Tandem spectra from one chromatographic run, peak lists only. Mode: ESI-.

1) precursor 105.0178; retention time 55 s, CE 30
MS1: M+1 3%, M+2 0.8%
Peak: 57.9788 / 0.03
Peak: 59.0125 / 0.18
Peak: 72.9916 / 0.55
Peak: 75.0075 / 0.17
Peak: 105.0179 / 1.00

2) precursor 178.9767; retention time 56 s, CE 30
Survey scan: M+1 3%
Peak: 57.9968 / 0.03
Peak: 58.9931 / 0.12
Peak: 63.9950 / 0.02
Peak: 89.0034 / 0.02
Peak: 90.9963 / 0.17
Peak: 101.0036 / 0.03
Peak: 102.9839 / 0.02
Peak: 132.9945 / 0.02
Peak: 134.0246 / 0.04
Peak: 134.9864 / 1.00
Peak: 150.9524 / 0.06
Peak: 152.9618 / 0.03
Peak: 169.9786 / 0.02
Peak: 178.9770 / 0.29

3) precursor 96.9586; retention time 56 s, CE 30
Peak: 71.6574 / 0.01
Peak: 78.9574 / 0.38
Peak: 79.9556 / 0.04
Peak: 96.9584 / 1.00

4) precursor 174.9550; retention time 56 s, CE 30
Peak: 72.9915 / 0.03
Peak: 75.0072 / 0.04
Peak: 100.0076 / 0.10
Peak: 101.0035 / 0.20
Peak: 117.0353 / 0.02
Peak: 118.9647 / 0.10
Peak: 131.0151 / 0.03
Peak: 145.0284 / 0.08
Peak: 146.0257 / 0.11
Peak: 146.9609 / 1.00
Peak: 147.9630 / 0.01

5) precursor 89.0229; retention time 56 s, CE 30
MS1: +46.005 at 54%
Peak: 60.9915 / 0.24
Peak: 72.9254 / 0.08
Peak: 89.0232 / 1.00

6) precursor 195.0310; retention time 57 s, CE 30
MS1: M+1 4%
Peak: 61.0087 / 0.29
Peak: 75.0074 / 0.20
Peak: 89.0035 / 0.80
Peak: 104.9934 / 0.14
Peak: 116.9993 / 0.39
Peak: 130.9910 / 0.45
Peak: 146.0259 / 0.16
Peak: 148.9837 / 0.85
Peak: 149.9825 / 0.14
Peak: 160.8406 / 1.00
Peak: 166.9426 / 0.22
Peak: 190.9990 / 0.23
Peak: 193.0153 / 0.29
Peak: 195.0327 / 0.21

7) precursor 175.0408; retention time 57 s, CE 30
Peak: 61.9871 / 0.02
Peak: 75.0073 / 0.01
Peak: 100.0076 / 0.04
Peak: 101.0035 / 0.07
Peak: 118.9647 / 0.10
Peak: 131.0151 / 0.01
Peak: 145.0284 / 0.03
Peak: 146.0258 / 0.08
Peak: 146.9609 / 1.00
Peak: 147.9625 / 0.01
Peak: 175.0412 / 0.18

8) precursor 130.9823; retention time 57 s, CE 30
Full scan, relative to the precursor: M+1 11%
Peak: 54.8606 / 0.28
Peak: 57.7371 / 0.28
Peak: 61.9936 / 0.31
Peak: 70.1902 / 1.00
Peak: 81.7505 / 0.27
Peak: 83.2019 / 0.27
Peak: 91.8218 / 0.27
Peak: 97.7226 / 0.46
Peak: 102.9868 / 0.40

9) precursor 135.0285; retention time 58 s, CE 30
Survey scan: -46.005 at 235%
Peak: 50.0059 / 0.55
Peak: 109.1334 / 0.57
Peak: 121.1570 / 0.71
Peak: 135.0295 / 1.00

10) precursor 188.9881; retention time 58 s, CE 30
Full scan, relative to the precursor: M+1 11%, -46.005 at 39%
Peak: 71.0861 / 0.02
Peak: 72.9916 / 0.01
Peak: 100.0078 / 0.01
Peak: 101.0036 / 0.04
Peak: 101.9509 / 0.02
Peak: 114.9874 / 0.22
Peak: 115.9880 / 0.03
Peak: 132.9174 / 0.01
Peak: 142.9828 / 1.00
Peak: 143.9836 / 0.11
Peak: 146.0108 / 0.02

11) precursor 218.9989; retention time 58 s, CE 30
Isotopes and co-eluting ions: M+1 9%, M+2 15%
Peak: 53.0348 / 0.02
Peak: 99.8940 / 0.02
Peak: 101.0036 / 0.02
Peak: 112.9837 / 0.05
Peak: 114.9878 / 0.09
Peak: 122.9514 / 0.02
Peak: 142.9829 / 0.44
Peak: 143.9838 / 0.04
Peak: 146.9592 / 0.04
Peak: 170.9771 / 0.12
Peak: 172.9925 / 1.00
Peak: 173.9938 / 0.13
Peak: 191.0040 / 0.03

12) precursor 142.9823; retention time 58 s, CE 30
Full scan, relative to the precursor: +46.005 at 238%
Peak: 70.8791 / 0.07
Peak: 86.0282 / 0.10
Peak: 114.9873 / 1.00
Peak: 115.9880 / 0.13
Peak: 142.9829 / 0.16

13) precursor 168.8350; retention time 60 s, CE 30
Peak: 72.9260 / 0.02
Peak: 140.9232 / 0.02
Peak: 168.8347 / 1.00

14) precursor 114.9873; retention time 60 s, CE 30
Peak: 71.0072 / 0.27
Peak: 86.9921 / 0.23
Peak: 102.9877 / 1.00
Peak: 103.9884 / 0.13

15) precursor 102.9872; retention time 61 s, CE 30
Peak: 57.0333 / 0.58
Peak: 65.0081 / 0.40
Peak: 74.9920 / 1.00
Peak: 79.0000 / 0.43

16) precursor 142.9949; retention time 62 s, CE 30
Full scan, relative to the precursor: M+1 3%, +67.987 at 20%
Peak: 53.9472 / 0.04
Peak: 75.0074 / 1.00
Peak: 93.9444 / 0.04
Peak: 114.9874 / 0.08

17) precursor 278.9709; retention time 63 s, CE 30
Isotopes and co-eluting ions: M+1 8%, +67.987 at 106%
Peak: 69.9621 / 0.02
Peak: 75.0074 / 1.00
Peak: 76.0106 / 0.01
Peak: 112.9847 / 0.07
Peak: 142.9959 / 0.53

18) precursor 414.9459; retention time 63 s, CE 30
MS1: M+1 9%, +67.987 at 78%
Peak: 75.0074 / 0.43
Peak: 112.9848 / 0.20
Peak: 142.9942 / 1.00
Peak: 143.9986 / 0.02
Peak: 210.9702 / 0.03

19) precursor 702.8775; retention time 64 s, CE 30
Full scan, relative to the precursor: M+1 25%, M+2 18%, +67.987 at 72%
Peak: 75.0074 / 0.02
Peak: 112.9847 / 0.13
Peak: 130.9824 / 0.01
Peak: 142.9957 / 0.05
Peak: 158.9779 / 0.65
Peak: 159.9785 / 0.04
Peak: 180.9714 / 0.03
Peak: 210.9847 / 0.01
Peak: 226.9657 / 1.00
Peak: 227.9677 / 0.08
Peak: 248.9587 / 0.02
Peak: 294.9532 / 0.16
Peak: 295.9551 / 0.01
Peak: 316.9496 / 0.01

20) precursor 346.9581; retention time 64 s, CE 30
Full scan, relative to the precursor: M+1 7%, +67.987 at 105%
Peak: 75.0074 / 0.48
Peak: 112.9837 / 0.19
Peak: 142.9942 / 1.00
Peak: 143.9986 / 0.02
Peak: 210.9673 / 0.01
Peak: 234.8896 / 0.01

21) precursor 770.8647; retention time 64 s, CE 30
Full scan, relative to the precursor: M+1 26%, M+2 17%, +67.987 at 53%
Peak: 112.9836 / 0.18
Peak: 130.9824 / 0.02
Peak: 142.9955 / 0.08
Peak: 158.9778 / 0.52
Peak: 159.9789 / 0.04
Peak: 180.9714 / 0.04
Peak: 226.9658 / 1.00
Peak: 227.9681 / 0.07
Peak: 248.9600 / 0.05
Peak: 278.9709 / 0.02
Peak: 294.9530 / 0.21
Peak: 295.9551 / 0.03
Peak: 362.9385 / 0.01
Peak: 749.9636 / 0.01

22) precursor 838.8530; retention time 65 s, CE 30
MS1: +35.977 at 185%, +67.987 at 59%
Peak: 75.0074 / 0.07
Peak: 112.9837 / 1.00
Peak: 158.9778 / 0.38
Peak: 180.9714 / 0.07
Peak: 226.9656 / 0.89
Peak: 248.9587 / 0.10
Peak: 294.9513 / 0.28
Peak: 344.8968 / 0.06
Peak: 412.8825 / 0.18
Peak: 452.8126 / 0.07
Peak: 458.8774 / 0.07
Peak: 480.8770 / 0.11
Peak: 520.8001 / 0.07
Peak: 610.0085 / 0.06

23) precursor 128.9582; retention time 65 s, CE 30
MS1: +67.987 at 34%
Peak: 54.7348 / 0.83
Peak: 58.6176 / 1.00
Peak: 65.2920 / 0.92
Peak: 84.6080 / 0.88
Peak: 125.9791 / 1.00
Peak: 127.0969 / 0.82

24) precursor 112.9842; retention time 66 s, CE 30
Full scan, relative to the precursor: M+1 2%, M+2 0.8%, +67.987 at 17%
Peak: 63.6675 / 0.16
Peak: 67.4392 / 0.12
Peak: 68.9942 / 0.19
Peak: 69.7162 / 1.00
Peak: 80.3408 / 0.14
Peak: 97.7153 / 0.30
Peak: 103.0960 / 0.13
Peak: 103.5003 / 0.13

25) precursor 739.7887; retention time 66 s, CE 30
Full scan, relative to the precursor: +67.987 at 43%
Peak: 78.9574 / 0.20
Peak: 92.9266 / 1.00
Peak: 94.9234 / 0.72
Peak: 96.9683 / 0.19
Peak: 102.9551 / 0.79
Peak: 104.9526 / 0.20
Peak: 112.9848 / 0.77
Peak: 466.7816 / 0.26
Peak: 468.7776 / 0.21
Peak: 526.7693 / 0.17
Peak: 544.7750 / 0.31
Peak: 566.7534 / 0.25
Peak: 588.7184 / 0.25
Peak: 650.6765 / 0.18

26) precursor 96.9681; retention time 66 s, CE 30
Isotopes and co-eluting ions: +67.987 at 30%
Peak: 78.9574 / 1.00
Peak: 96.9683 / 0.19

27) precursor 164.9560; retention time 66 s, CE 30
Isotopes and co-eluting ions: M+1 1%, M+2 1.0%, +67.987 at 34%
Peak: 78.9574 / 0.14
Peak: 96.9683 / 1.00

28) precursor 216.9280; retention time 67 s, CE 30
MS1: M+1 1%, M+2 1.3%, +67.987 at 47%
Peak: 78.9574 / 0.29
Peak: 96.9683 / 1.00
Peak: 198.9161 / 0.10

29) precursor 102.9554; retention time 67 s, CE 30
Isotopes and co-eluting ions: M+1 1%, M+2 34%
Peak: 57.9558 / 0.29
Peak: 62.0344 / 0.31
Peak: 72.0340 / 0.39
Peak: 74.9600 / 1.00
Peak: 102.9551 / 0.43

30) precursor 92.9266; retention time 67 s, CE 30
Peak: 92.9267 / 1.00

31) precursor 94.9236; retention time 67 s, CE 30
Peak: 94.9236 / 1.00

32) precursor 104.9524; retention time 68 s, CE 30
Peak: 55.5237 / 0.33
Peak: 68.6752 / 0.30
Peak: 70.6183 / 1.00
Peak: 71.8263 / 0.34
Peak: 76.9572 / 0.72
Peak: 83.1630 / 0.35
Peak: 91.2909 / 0.31

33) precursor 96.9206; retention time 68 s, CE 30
Peak: 78.9574 / 1.00

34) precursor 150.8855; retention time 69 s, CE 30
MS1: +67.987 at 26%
Peak: 92.9267 / 1.00

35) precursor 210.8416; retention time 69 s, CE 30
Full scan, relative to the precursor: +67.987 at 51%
Peak: 92.9266 / 0.99
Peak: 94.9235 / 1.00
Peak: 152.8824 / 0.03

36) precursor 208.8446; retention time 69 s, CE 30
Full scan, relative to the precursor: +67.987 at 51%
Peak: 92.9267 / 1.00
Peak: 150.8856 / 0.02

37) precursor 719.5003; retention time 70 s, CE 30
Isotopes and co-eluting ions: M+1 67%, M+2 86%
Peak: 92.9266 / 1.00
Peak: 94.9235 / 0.49
Peak: 96.9203 / 0.07
Peak: 150.8852 / 0.10
Peak: 152.8827 / 0.11
Peak: 210.8423 / 0.08
Peak: 266.8060 / 0.06
Peak: 268.8008 / 0.12
Peak: 270.7978 / 0.08
Peak: 430.7242 / 0.09
Peak: 432.7226 / 0.20
Peak: 434.7207 / 0.12
Peak: 490.6866 / 0.09
Peak: 492.6825 / 0.07

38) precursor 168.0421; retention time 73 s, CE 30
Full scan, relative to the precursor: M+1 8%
Peak: 69.9133 / 0.02
Peak: 78.9574 / 1.00
Peak: 92.9266 / 0.06
Peak: 94.9235 / 0.09
Peak: 96.9682 / 0.02
Peak: 100.0391 / 0.03

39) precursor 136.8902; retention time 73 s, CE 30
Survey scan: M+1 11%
Peak: 69.9171 / 0.03
Peak: 70.8853 / 0.01
Peak: 75.0074 / 0.01
Peak: 78.9574 / 0.36
Peak: 99.9243 / 0.02
Peak: 136.8910 / 1.00

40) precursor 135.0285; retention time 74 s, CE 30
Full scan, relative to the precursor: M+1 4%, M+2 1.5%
Peak: 59.0125 / 0.09
Peak: 72.9916 / 0.15
Peak: 75.0074 / 1.00
Peak: 78.9574 / 0.10
Peak: 96.9681 / 0.61
Peak: 117.0173 / 0.07
Peak: 135.0293 / 0.62

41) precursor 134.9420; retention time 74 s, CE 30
Peak: 72.9916 / 0.14
Peak: 75.0074 / 1.00
Peak: 78.0921 / 0.05
Peak: 78.9574 / 0.13
Peak: 89.0225 / 0.07
Peak: 96.9682 / 0.69
Peak: 117.0173 / 0.10

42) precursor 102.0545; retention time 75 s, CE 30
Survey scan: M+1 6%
Peak: 50.6168 / 0.06
Peak: 52.5856 / 0.06
Peak: 59.0125 / 0.10
Peak: 70.3786 / 0.14
Peak: 102.0545 / 1.00

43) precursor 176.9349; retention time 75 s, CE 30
Peak: 78.9574 / 1.00
Peak: 118.0495 / 0.01
Peak: 158.9246 / 0.37
Peak: 176.9345 / 0.50

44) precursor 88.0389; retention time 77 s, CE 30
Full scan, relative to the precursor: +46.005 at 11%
Peak: 58.0110 / 0.04
Peak: 72.9822 / 0.05
Peak: 88.0389 / 1.00

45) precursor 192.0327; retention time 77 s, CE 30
Peak: 59.0125 / 0.06
Peak: 72.9916 / 0.12
Peak: 78.9574 / 0.10
Peak: 85.0281 / 0.08
Peak: 87.0075 / 0.05
Peak: 94.9236 / 0.07
Peak: 96.9683 / 0.07
Peak: 111.0073 / 0.17
Peak: 113.0236 / 0.05
Peak: 114.0550 / 1.00
Peak: 132.0294 / 0.09
Peak: 135.0293 / 0.62
Peak: 157.0357 / 0.10
Peak: 162.0388 / 0.05

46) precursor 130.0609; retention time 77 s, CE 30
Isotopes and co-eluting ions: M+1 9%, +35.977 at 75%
Peak: 53.7202 / 0.05
Peak: 58.3021 / 0.06
Peak: 67.0433 / 0.05
Peak: 71.5115 / 0.09
Peak: 82.9691 / 0.06
Peak: 88.0388 / 1.00
Peak: 113.4040 / 0.05

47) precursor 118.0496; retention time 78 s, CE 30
Peak: 58.1025 / 0.28
Peak: 62.2989 / 0.30
Peak: 66.7330 / 0.26
Peak: 69.7605 / 0.25
Peak: 70.6825 / 0.29
Peak: 72.0074 / 0.85
Peak: 72.4382 / 0.38
Peak: 74.0233 / 1.00
Peak: 76.1510 / 0.30
Peak: 116.4348 / 0.28
Peak: 118.0507 / 0.42

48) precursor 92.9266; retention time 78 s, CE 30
Peak: 53.1210 / 0.02
Peak: 59.8753 / 0.02
Peak: 69.5312 / 0.01
Peak: 70.8547 / 0.05
Peak: 92.9267 / 1.00

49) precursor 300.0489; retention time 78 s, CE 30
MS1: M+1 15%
Peak: 78.9574 / 1.00
Peak: 92.9267 / 0.05
Peak: 94.9236 / 0.06
Peak: 96.9684 / 0.32
Peak: 100.0201 / 0.01
Peak: 102.0544 / 0.05
Peak: 124.0068 / 0.01
Peak: 127.1364 / 0.01
Peak: 168.0260 / 0.02
Peak: 174.0766 / 0.01
Peak: 180.9068 / 0.04
Peak: 199.0010 / 0.02
Peak: 260.8917 / 0.04
Peak: 300.0498 / 0.17

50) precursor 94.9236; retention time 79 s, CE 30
Peak: 71.1134 / 0.03
Peak: 76.5592 / 0.02
Peak: 94.9236 / 1.00

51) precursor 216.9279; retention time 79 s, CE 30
Peak: 78.9574 / 0.30
Peak: 89.0235 / 0.01
Peak: 96.9683 / 1.00
Peak: 145.0614 / 0.02
Peak: 156.9234 / 0.01
Peak: 168.0421 / 0.02
Peak: 198.9183 / 0.11

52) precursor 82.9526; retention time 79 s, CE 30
Peak: 66.9575 / 0.05
Peak: 82.9526 / 1.00

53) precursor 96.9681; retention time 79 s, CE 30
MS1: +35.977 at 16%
Peak: 78.9574 / 1.00
Peak: 96.9683 / 0.20

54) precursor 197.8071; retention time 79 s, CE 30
Peak: 78.9573 / 0.12
Peak: 96.9683 / 0.01
Peak: 160.8402 / 0.29
Peak: 161.8412 / 0.02
Peak: 162.8379 / 0.72
Peak: 163.8385 / 0.01
Peak: 197.8081 / 1.00

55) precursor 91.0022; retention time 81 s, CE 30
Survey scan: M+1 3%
Peak: 56.1921 / 0.25
Peak: 70.6594 / 1.00
Peak: 72.9916 / 0.70
Peak: 78.1465 / 0.27

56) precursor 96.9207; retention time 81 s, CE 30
Peak: 78.9574 / 1.00

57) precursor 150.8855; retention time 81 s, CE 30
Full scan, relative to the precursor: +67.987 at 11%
Peak: 92.9267 / 1.00
Peak: 118.8982 / 0.02

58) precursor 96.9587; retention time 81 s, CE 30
Peak: 78.9574 / 1.00

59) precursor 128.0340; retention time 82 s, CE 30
Peak: 62.1072 / 0.23
Peak: 63.3837 / 0.22
Peak: 71.8587 / 0.47
Peak: 116.3753 / 0.22
Peak: 128.0344 / 1.00

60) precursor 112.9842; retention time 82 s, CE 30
Peak: 53.2844 / 0.02
Peak: 64.1322 / 0.02
Peak: 65.4499 / 0.02
Peak: 68.9943 / 1.00
Peak: 72.9307 / 0.03
Peak: 75.6711 / 0.02
Peak: 112.9848 / 0.06

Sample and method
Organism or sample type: Homo sapiens
Instrument: Agilent 6545 QTOF
Preparation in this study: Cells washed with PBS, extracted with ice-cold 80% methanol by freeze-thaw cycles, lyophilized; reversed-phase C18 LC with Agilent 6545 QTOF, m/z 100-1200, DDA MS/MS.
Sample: extract: 80% methanol; genotype: KDM2B knockdown (shKDM2B); strain: MDA-MB-231; material: breast cancer cells; chromatography: Reversed phase; Agilent InfityLab Poroshell 120 SB-C18 (100 x 2.1mm, 2.7um)
Title: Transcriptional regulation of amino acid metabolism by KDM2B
